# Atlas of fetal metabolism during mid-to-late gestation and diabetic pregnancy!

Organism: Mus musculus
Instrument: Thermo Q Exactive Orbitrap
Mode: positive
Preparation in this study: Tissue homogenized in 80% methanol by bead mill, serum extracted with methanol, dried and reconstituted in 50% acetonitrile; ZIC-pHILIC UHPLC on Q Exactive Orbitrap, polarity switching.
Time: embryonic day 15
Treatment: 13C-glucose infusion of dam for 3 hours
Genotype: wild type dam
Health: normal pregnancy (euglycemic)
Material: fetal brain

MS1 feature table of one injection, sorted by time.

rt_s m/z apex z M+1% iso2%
1483 113.060 3.8e3 - - -
1486 171.120 6.2e3 - - -
1486 258.278 6.1e3 - - -
1486 167.147 4.0e3 - - -
1490 361.174 3.6e3 - - -
1497 154.122 3.5e3 - - -
1505 247.226 5.1e3 - - -
1508 171.172 1.2e4 - - -
1508 327.077 6.0e3 - - -
1512 155.081 3.8e3 - - -
1512 206.089 3.3e3 - - -
1515 230.247 6.4e4 1 15 -
1515 409.243 8.3e3 - - -
1515 344.033 3.9e3 - - -
1515 149.060 3.8e3 - - -
1515 202.122 3.5e3 - - -
1519 119.086 4.7e3 - - -
1523 212.127 3.6e4 - - -
1523 212.075 8.8e3 - - -
1523 226.122 6.0e3 - - -
1523 171.104 5.8e3 - - -
1523 209.060 4.7e3 - - -
1523 148.096 4.2e3 - - -
1523 225.184 4.2e3 - - -
1523 245.210 4.1e3 - - -
1523 179.106 3.9e3 - - -
1523 164.128 3.6e3 - - -
1526 212.061 3.1e4 - - -
1526 304.299 1.4e4 - - -
1526 171.088 1.1e4 - - -
1526 171.120 8.1e3 - - -
1526 239.237 4.9e3 - - -
1526 324.143 4.2e3 - - -
1526 139.075 4.0e3 - - -
1526 209.153 3.9e3 - - -
1526 264.252 3.9e3 - - -
1526 326.206 3.5e3 - - -
1530 243.195 4.7e3 - - -
1530 218.211 3.8e3 - - -
1530 346.030 3.4e3 - - -
1533 279.092 4.8e3 - - -
1533 230.211 3.8e3 - - -
1537 212.128 3.9e4 - - -
1537 171.173 1.3e4 - - -
1537 212.138 8.9e3 - - -
1537 167.081 4.7e3 - - -
1537 104.082 4.6e3 - - -
1537 538.011 3.9e3 - - -
1537 331.185 3.9e3 - - -
1537 143.070 3.9e3 - - -
1537 198.055 3.4e3 - - -
1537 327.169 3.3e3 - - -
1544 202.216 2.6e4 - - -
1544 194.129 4.4e3 - - -
1544 462.145 3.6e3 - - -
1548 228.268 8.7e3 - - -
1548 212.070 7.4e3 - - -
1548 239.041 4.5e3 - - -
1548 254.149 3.9e3 - - -
1548 184.097 3.6e3 - - -
1551 215.138 4.4e3 - - -
1551 104.043 4.4e3 - - -
1551 149.060 3.7e3 - - -
1555 347.195 4.3e3 - - -
1558 212.012 3.5e4 - - -
1558 212.132 7.9e3 - - -
1558 341.217 5.4e3 - - -
1558 154.122 3.6e3 - - -
1562 239.236 5.4e3 - - -
1562 433.041 4.0e3 - - -
1566 212.175 3.6e4 - - -
1566 268.103 4.3e3 - - -
1569 366.209 4.4e3 - - -
1573 224.128 4.9e3 - - -
1576 200.237 8.0e3 - - -
1576 150.076 5.4e3 - - -
1576 164.136 4.2e3 - - -
1576 294.132 4.1e3 - - -
1576 240.135 3.9e3 - - -
1580 212.177 4.5e4 - - -
1580 171.055 7.5e3 - - -
1580 171.106 7.1e3 - - -
1580 213.195 6.7e3 - - -
1580 214.216 5.7e3 - - -
1580 174.185 5.5e3 - - -
1580 173.136 4.9e3 - - -
1580 140.070 4.2e3 - - -
1580 422.183 4.2e3 - - -
1580 285.180 4.0e3 - - -
1580 153.050 3.3e3 - - -
1584 158.190 3.7e4 1 10 -
1584 212.108 1.0e4 - - -
1584 212.071 7.4e3 - - -
1584 170.081 4.5e3 - - -
1587 100.040 3.8e3 - - -
1591 212.051 1.0e4 - - -
1591 239.128 5.3e3 - - -
1591 327.077 4.7e3 - - -
1594 186.221 3.5e4 1 16 -
1594 212.015 3.5e4 - - -
1597 150.091 5.6e3 - - -
1597 247.226 4.6e3 - - -
1597 201.148 4.2e3 - - -
1597 251.127 4.1e3 - - -
1597 112.051 4.1e3 - - -
1597 215.102 4.1e3 - - -
1597 119.086 3.8e3 - - -
1601 212.091 5.8e4 - - -
1601 212.063 4.4e4 - - -
1601 87.045 4.3e3 - - -
1601 179.106 3.8e3 - - -
1601 190.144 3.8e3 - - -
1601 208.934 3.8e3 - - -
1605 226.122 4.5e3 - - -
1605 177.085 4.4e3 - - -
1605 171.124 4.1e3 - - -
1605 346.031 4.0e3 - - -
1605 225.184 3.8e3 - - -
1605 209.060 3.7e3 - - -
1608 241.144 4.4e3 - - -
1612 212.127 4.6e4 - - -
1612 215.138 3.9e3 - - -
1615 155.081 4.5e3 - - -
1615 123.117 4.1e3 - - -
1615 243.195 4.0e3 - - -
1615 347.195 3.5e3 - - -
1619 192.138 4.6e3 - - -
1619 239.098 4.2e3 - - -
1619 82.053 4.1e3 - - -
1619 211.096 4.1e3 - - -
1622 212.012 4.7e4 - - -
1630 171.090 1.1e4 - - -
1630 159.157 4.0e3 - - -
1630 333.188 4.0e3 - - -
1630 188.175 3.8e3 - - -
1633 171.105 5.7e3 - - -
1633 204.086 4.0e3 - - -
1633 218.211 3.9e3 - - -
1633 167.081 3.7e3 - - -
1637 210.185 4.8e3 - - -
1637 299.160 4.8e3 - - -
1637 245.210 4.4e3 - - -
1637 190.144 4.1e3 - - -
1637 167.147 3.7e3 - - -
1637 241.216 3.5e3 - - -
1640 212.135 1.2e4 - - -
1640 194.154 5.1e3 - - -
1644 212.075 7.3e3 - - -
1644 212.120 6.9e3 - - -
1644 239.236 5.7e3 - - -
1647 212.175 5.3e4 - - -
1647 216.232 4.7e3 - - -
1650 212.059 4.3e4 - - -
1650 268.153 5.0e3 - - -
1650 452.393 4.3e3 - - -
1650 159.065 3.9e3 - - -
1658 234.170 4.6e3 - - -
1658 239.178 4.2e3 - - -
1658 239.040 4.0e3 - - -
1661 231.158 4.8e3 - - -
